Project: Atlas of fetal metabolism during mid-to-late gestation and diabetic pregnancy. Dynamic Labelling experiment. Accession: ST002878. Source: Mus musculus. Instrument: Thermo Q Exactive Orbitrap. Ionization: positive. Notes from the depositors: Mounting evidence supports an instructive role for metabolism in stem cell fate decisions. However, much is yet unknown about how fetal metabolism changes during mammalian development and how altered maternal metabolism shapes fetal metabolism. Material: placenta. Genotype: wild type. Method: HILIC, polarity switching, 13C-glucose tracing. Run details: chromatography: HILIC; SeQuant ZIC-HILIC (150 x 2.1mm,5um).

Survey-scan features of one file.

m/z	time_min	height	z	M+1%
334.9601	22.67	5.8e3	-	-
206.0667	22.67	4.0e3	-	-
132.1018	22.67	3.4e3	-	-
209.0597	22.67	2.7e3	-	-
196.0804	22.72	9.0e3	-	-
410.0170	22.72	4.3e3	-	-
439.8399	22.72	3.3e3	-	-
390.8763	22.78	1.2e4	-	-
545.9975	22.78	7.8e3	-	-
329.9546	22.78	5.8e3	-	-
394.8757	22.78	4.6e3	-	-
379.8992	22.78	4.5e3	-	-
317.1715	22.78	3.3e3	-	-
138.0173	22.78	2.9e3	-	-
124.0968	22.83	4.6e3	-	-
154.0531	22.83	4.5e3	-	-
99.0807	22.83	3.4e3	-	-
165.0544	22.83	3.2e3	-	-
240.9178	22.89	3.9e3	-	-
136.0214	22.95	5.3e4	-	-
235.0801	22.95	5.1e4	-	-
212.0842	22.95	4.8e4	-	-
452.8796	22.95	2.2e4	-	-
234.9171	22.95	1.7e4	-	-
274.9313	22.95	6.2e3	-	-
353.2061	23.00	1.0e5	1	20
400.2432	23.00	7.8e4	1	22
193.1334	23.00	7.4e4	1	10
319.2834	23.00	6.3e4	-	-
212.0864	23.00	5.8e4	-	-
199.1692	23.00	4.8e4	-	-
283.1645	23.00	4.6e4	-	-
406.2211	23.00	3.4e4	-	-
111.1171	23.00	3.2e4	-	-
415.2103	23.00	2.8e4	-	-
318.9380	23.00	2.8e4	-	-
335.1956	23.00	2.7e4	-	-
151.0963	23.00	2.6e4	-	-
328.2010	23.00	2.0e4	-	-
421.1723	23.00	2.0e4	-	-
370.2328	23.00	1.9e4	-	-
336.1795	23.00	1.6e4	-	-
153.1272	23.00	1.4e4	-	-
244.9321	23.00	1.3e4	-	-
291.1698	23.00	1.2e4	-	-
278.9025	23.00	1.1e4	-	-
335.1569	23.00	1.0e4	-	-
227.1022	23.00	1.0e4	-	-
136.0756	23.00	9.4e3	-	-
212.1269	23.00	8.3e3	-	-
215.1638	23.00	7.6e3	-	-
132.0655	23.00	5.6e3	-	-
222.1484	23.05	9.6e4	-	-
211.1690	23.05	9.0e4	-	-
212.1641	23.05	8.9e4	-	-
318.2994	23.05	8.9e4	-	-
314.3045	23.05	8.8e4	-	-
279.1584	23.05	8.8e4	-	-
193.1585	23.05	8.7e4	-	-
280.2629	23.05	8.1e4	-	-
286.2734	23.05	7.0e4	-	-
278.2108	23.05	6.8e4	-	-
166.0861	23.05	6.2e4	-	-
117.0700	23.05	5.9e4	-	-
175.1479	23.05	5.4e4	-	-
200.1643	23.05	5.1e4	-	-
214.1797	23.05	4.9e4	-	-
170.1174	23.05	4.6e4	-	-
203.1065	23.05	4.6e4	-	-
119.0856	23.05	4.5e4	-	-
258.2424	23.05	4.5e4	-	-
296.2576	23.05	4.2e4	-	-
199.1438	23.05	4.0e4	-	-
177.1272	23.05	4.0e4	-	-
197.1282	23.05	3.9e4	-	-
137.0960	23.05	3.7e4	-	-
190.0497	23.05	3.7e4	-	-
107.0705	23.05	3.7e4	-	-
259.1687	23.05	3.6e4	-	-
153.0908	23.05	3.6e4	-	-
107.0494	23.05	3.5e4	-	-
233.1896	23.05	3.5e4	-	-
163.0752	23.05	3.0e4	-	-
197.1534	23.05	3.0e4	-	-
177.0544	23.05	3.0e4	-	-
217.1584	23.05	3.0e4	-	-
107.0858	23.05	2.9e4	-	-
125.0961	23.05	2.8e4	-	-
250.1780	23.05	2.8e4	-	-
226.1798	23.05	2.8e4	-	-
243.1485	23.05	2.4e4	-	-
256.2266	23.05	2.4e4	-	-
123.1169	23.05	2.4e4	-	-
111.0807	23.05	2.4e4	-	-
151.1116	23.05	2.3e4	-	-
308.1849	23.05	2.2e4	-	-
195.1743	23.05	2.2e4	-	-
135.1167	23.05	2.1e4	-	-
139.1116	23.05	2.1e4	-	-
278.2473	23.05	2.1e4	-	-
254.1744	23.05	2.0e4	-	-
133.1011	23.05	2.0e4	-	-
248.2002	23.05	2.0e4	-	-
304.8987	23.05	2.0e4	-	-
327.0072	23.05	1.9e4	-	-
297.1588	23.05	1.9e4	-	-
209.1536	23.05	1.8e4	-	-
121.1013	23.05	1.8e4	-	-
186.1487	23.05	1.8e4	-	-
183.1378	23.05	1.8e4	-	-
182.1174	23.05	1.8e4	-	-
255.2311	23.05	1.7e4	-	-
329.0042	23.05	1.7e4	-	-
127.1117	23.05	1.6e4	-	-
249.1847	23.05	1.6e4	-	-
137.1324	23.05	1.6e4	-	-
188.1280	23.05	1.6e4	-	-
227.2004	23.05	1.6e4	-	-
147.0803	23.05	1.6e4	-	-
240.1955	23.05	1.6e4	-	-
147.1167	23.05	1.5e4	-	-
223.1687	23.05	1.5e4	-	-
81.0704	23.05	1.5e4	-	-
112.1077	23.05	1.5e4	-	-
261.1592	23.05	1.5e4	-	-
229.1795	23.05	1.5e4	-	-
382.8760	23.05	1.5e4	-	-
277.1793	23.05	1.5e4	-	-
141.0908	23.05	1.4e4	-	-
169.1221	23.05	1.4e4	-	-
230.2472	23.05	1.4e4	-	-
244.1327	23.05	1.4e4	-	-
313.9825	23.05	1.3e4	-	-
181.1220	23.05	1.3e4	-	-
242.2111	23.05	1.3e4	-	-
165.1272	23.05	1.3e4	-	-
334.9099	23.05	1.2e4	-	-
184.1329	23.05	1.2e4	-	-
139.0752	23.05	1.1e4	-	-
225.1843	23.05	1.1e4	-	-
105.0702	23.05	1.0e4	-	-
93.0703	23.05	1.0e4	-	-
310.2005	23.05	1.0e4	-	-
213.1843	23.05	9.9e3	-	-
322.9096	23.05	9.7e3	-	-
158.1175	23.05	9.4e3	-	-
138.0912	23.05	9.3e3	-	-
191.1639	23.05	9.1e3	-	-
126.0549	23.05	8.4e3	-	-
129.0910	23.05	7.9e3	-	-
157.1222	23.05	7.7e3	-	-
240.1703	23.05	7.1e3	-	-
185.1171	23.05	7.1e3	-	-
167.1429	23.05	6.9e3	-	-
83.0860	23.05	6.9e3	-	-
85.0652	23.05	5.9e3	-	-
158.1538	23.11	1.0e5	-	-
237.1956	23.11	8.9e4	1	15
282.2784	23.11	8.7e4	-	-
247.1799	23.11	8.1e4	-	-
238.1796	23.11	7.1e4	-	-
228.2317	23.11	7.0e4	-	-
200.2007	23.11	6.8e4	-	-
310.3096	23.11	6.0e4	-	-
194.1175	23.11	5.9e4	-	-
196.1694	23.11	4.8e4	-	-
168.1381	23.11	4.2e4	-	-
327.0771	23.11	4.2e4	-	-
254.2473	23.11	4.0e4	-	-
272.2579	23.11	3.7e4	-	-
154.1225	23.11	3.5e4	-	-
198.1849	23.11	3.4e4	-	-
224.2003	23.11	3.3e4	-	-
336.3250	23.11	3.3e4	-	-
135.0803	23.11	3.3e4	-	-
186.1851	23.11	3.3e4	-	-
142.1225	23.11	3.1e4	-	-
125.0710	23.11	2.9e4	-	-
144.1382	23.11	2.7e4	-	-
209.1647	23.11	2.6e4	-	-
156.1382	23.11	2.6e4	-	-
220.1692	23.11	2.4e4	-	-
194.1538	23.11	2.3e4	-	-
269.1853	23.11	2.2e4	-	-
208.1694	23.11	2.0e4	-	-
280.1690	23.11	2.0e4	-	-
142.1589	23.11	1.9e4	-	-
173.1647	23.11	1.9e4	-	-
396.9151	23.11	1.8e4	-	-
225.1959	23.11	1.8e4	-	-
236.1642	23.11	1.7e4	-	-
227.2112	23.11	1.6e4	-	-
275.1750	23.11	1.5e4	-	-
152.1069	23.11	1.5e4	-	-
98.0604	23.11	1.4e4	-	-
184.1695	23.11	1.4e4	-	-
213.1595	23.11	1.3e4	-	-
140.1068	23.11	1.3e4	-	-
112.0761	23.11	1.3e4	-	-
155.1176	23.11	1.1e4	-	-
251.2003	23.11	1.1e4	-	-
156.1018	23.11	9.9e3	-	-
165.1022	23.11	8.7e3	-	-
124.1121	23.11	7.9e3	-	-
179.1064	23.11	6.0e3	-	-
95.0859	23.16	8.1e4	-	-
122.0965	23.16	6.4e4	-	-
172.1693	23.16	6.3e4	-	-
210.1851	23.16	5.8e4	-	-
112.1082	23.16	3.1e4	-	-
112.1079	23.16	2.4e4	-	-
249.1957	23.16	2.4e4	-	-
222.1848	23.16	2.3e4	-	-
284.2941	23.16	2.3e4	-	-
180.1017	23.16	2.1e4	-	-
166.1225	23.16	2.1e4	-	-
169.1334	23.16	1.9e4	-	-
178.1225	23.16	1.7e4	-	-
366.3720	23.16	1.3e4	-	-
191.1792	23.16	1.2e4	-	-
151.0864	23.16	1.1e4	-	-
315.0793	23.16	8.9e3	-	-
153.1385	23.16	8.3e3	-	-
280.9829	23.16	8.2e3	-	-
137.0708	23.16	6.3e3	-	-
295.0698	23.21	9.2e4	-	-
100.0760	23.21	4.7e4	-	-
113.1092	23.21	1.6e4	-	-
391.9596	23.21	1.5e4	-	-
113.0711	23.21	1.3e4	-	-
103.9559	23.21	1.2e4	-	-
136.1120	23.21	8.5e3	-	-
138.0548	23.21	6.4e3	-	-
88.0761	23.27	1.0e5	-	-
125.1073	23.27	6.3e4	-	-
181.1697	23.27	3.0e4	-	-
158.0963	23.27	1.9e4	-	-
167.1540	23.27	1.5e4	-	-
205.1332	23.27	1.0e4	-	-
685.4339	23.27	9.9e3	1	50
138.0661	23.27	6.6e3	-	-
105.9539	23.27	6.4e3	-	-
246.2422	23.32	8.6e4	1	15
274.2734	23.32	4.7e4	-	-
313.3205	23.32	2.0e4	1	27
341.3517	23.32	2.0e4	-	-
369.3829	23.32	1.7e4	-	-
198.0912	23.32	1.5e4	-	-
123.9644	23.32	1.2e4	-	-
144.0807	23.32	1.1e4	-	-
73.7163	23.32	1.0e4	-	-
662.4983	23.32	9.5e3	-	-
195.1128	23.32	8.3e3	-	-
766.5147	23.32	8.2e3	-	-
130.0651	23.32	6.1e3	-	-
335.9441	23.32	4.5e3	-	-
390.9632	23.32	4.5e3	-	-
113.0904	23.32	3.2e3	-	-
218.2111	23.38	3.5e4	-	-
121.9662	23.38	2.5e4	-	-
145.0758	23.38	1.5e4	-	-
285.2894	23.38	9.3e3	-	-
148.0602	23.38	6.9e3	-	-
708.5095	23.38	6.5e3	-	-
204.1227	23.38	4.2e3	-	-
701.4076	23.38	3.8e3	-	-
152.0704	23.38	3.5e3	-	-
596.8759	23.38	3.4e3	-	-
169.0969	23.38	3.2e3	-	-
154.0530	23.44	7.8e3	-	-
512.5024	23.44	3.9e3	-	-
149.0959	23.44	3.4e3	-	-
647.4570	23.49	9.5e3	1	41
261.1591	23.49	2.9e3	-	-
115.9642	23.54	4.6e3	-	-
387.1606	23.54	4.4e3	-	-
88.0219	23.54	3.3e3	-	-
207.0172	23.54	3.3e3	-	-
147.0762	23.60	3.6e3	-	-
184.0731	23.60	3.0e3	-	-
540.5330	23.60	2.7e3	-	-
313.2840	23.66	9.2e3	-	-
207.1853	23.66	8.0e3	-	-
212.1053	23.71	1.2e4	-	-
193.0017	23.71	5.8e3	-	-
513.9438	23.77	5.3e3	-	-
448.9996	23.83	4.7e3	-	-
327.3362	23.83	3.5e3	-	-
512.9470	23.83	3.0e3	-	-
591.9201	23.83	2.8e3	-	-
413.0120	23.88	3.4e4	1	21
446.9994	23.88	5.7e3	-	-
309.1799	23.88	2.9e3	-	-
426.8830	23.88	2.7e3	-	-
417.9561	23.88	2.6e3	-	-
108.0447	23.88	2.4e3	-	-
112.1082	23.94	2.9e4	-	-
355.3672	23.94	3.9e3	-	-
392.2864	23.94	3.0e3	-	-
207.1741	23.94	2.7e3	-	-
148.1118	23.94	2.3e3	-	-
217.1584	23.94	2.3e3	-	-
147.1166	23.94	2.2e3	-	-
156.0418	23.99	3.4e3	-	-
278.2015	23.99	3.0e3	-	-
242.2835	24.05	4.4e3	-	-
304.9246	24.05	3.3e3	-	-
253.2155	24.05	2.4e3	-	-
252.0482	24.05	2.3e3	-	-
109.1014	24.10	5.1e4	-	-
165.1272	24.10	3.2e3	-	-
112.1225	24.10	3.0e3	-	-
282.2056	24.16	3.2e3	-	-
178.9859	24.16	3.2e3	-	-
165.1020	24.16	2.6e3	-	-
221.1360	24.16	2.0e3	-	-
100.0760	24.21	4.0e4	-	-
112.1083	24.21	3.2e4	-	-
258.1095	24.21	3.3e3	-	-
438.3773	24.21	2.6e3	-	-
195.1740	24.21	2.6e3	-	-
251.0538	24.21	2.5e3	-	-
495.9329	24.27	4.2e3	-	-
295.1645	24.33	2.6e3	-	-
163.1155	24.33	2.2e3	-	-
252.9967	24.33	2.1e3	-	-
109.1014	24.38	4.7e4	-	-
622.8728	24.38	2.9e3	-	-
275.2573	24.38	2.7e3	-	-
124.0505	24.38	2.6e3	-	-
299.2573	24.38	2.5e3	-	-
195.1127	24.38	2.2e3	-	-
244.1902	24.44	2.6e3	-	-
225.1843	24.44	2.5e3	-	-
184.0965	24.44	2.5e3	-	-
72.0449	24.44	2.4e3	-	-
79.0240	24.49	3.6e3	-	-
238.1544	24.49	2.3e3	-	-
171.1201	24.55	3.2e3	-	-
308.1958	24.55	2.5e3	-	-
179.1064	24.55	2.4e3	-	-
139.0864	24.55	2.2e3	-	-
92.0579	24.55	2.1e3	-	-
241.2157	24.61	2.7e3	-	-
181.0856	24.61	2.3e3	-	-
112.0991	24.66	5.0e3	-	-
328.2009	24.66	2.7e3	-	-
129.1273	24.66	2.5e3	-	-
251.0538	24.66	2.4e3	-	-
159.0762	24.66	2.4e3	-	-
133.0858	24.66	2.4e3	-	-
193.1221	24.66	2.3e3	-	-
315.2999	24.72	3.1e3	-	-
96.0448	24.72	2.1e3	-	-
112.1242	24.77	4.5e3	-	-
461.9454	24.77	2.8e3	-	-
106.0652	24.77	2.6e3	-	-
388.2104	24.77	2.4e3	-	-
131.0814	24.77	2.3e3	-	-
109.1014	24.83	4.6e4	-	-
331.0011	24.83	2.4e3	-	-
126.0661	24.88	2.6e3	-	-
224.1274	24.88	2.3e3	-	-
177.0907	24.88	1.9e3	-	-
113.1196	24.88	1.8e3	-	-
249.1844	24.94	3.4e3	-	-
144.9819	25.00	4.8e4	1	5
112.1082	25.00	4.3e4	-	-
126.0219	25.00	4.7e3	-	-
299.3049	25.00	3.4e3	-	-
187.0962	25.00	3.1e3	-	-
95.0859	25.05	8.8e4	-	-
100.0760	25.05	4.2e4	-	-
112.1083	25.05	3.2e4	-	-
271.2258	25.05	3.2e3	-	-
426.8827	25.05	2.9e3	-	-
195.1126	25.05	2.8e3	-	-
309.1798	25.05	2.6e3	-	-
184.1329	25.05	2.5e3	-	-
124.0506	25.05	2.4e3	-	-
130.0319	25.05	2.4e3	-	-
526.4294	25.05	2.3e3	-	-
504.8594	25.11	2.7e3	-	-
98.0715	25.11	2.6e3	-	-
392.2864	25.11	2.6e3	-	-
148.1118	25.11	2.5e3	-	-
121.0648	25.16	2.7e3	-	-
178.0351	25.16	2.4e3	-	-
155.0812	25.16	2.0e3	-	-
230.2472	25.28	2.8e4	1	15
304.2991	25.28	5.3e3	-	-
79.0240	25.28	3.0e3	-	-
166.1224	25.28	2.7e3	-	-
200.1279	25.28	2.6e3	-	-
206.0665	25.33	3.2e3	-	-
482.4034	25.33	2.8e3	-	-
153.0657	25.33	2.3e3	-	-
212.1046	25.39	1.0e4	-	-
96.0787	25.39	4.0e3	-	-
179.1063	25.39	2.6e3	-	-
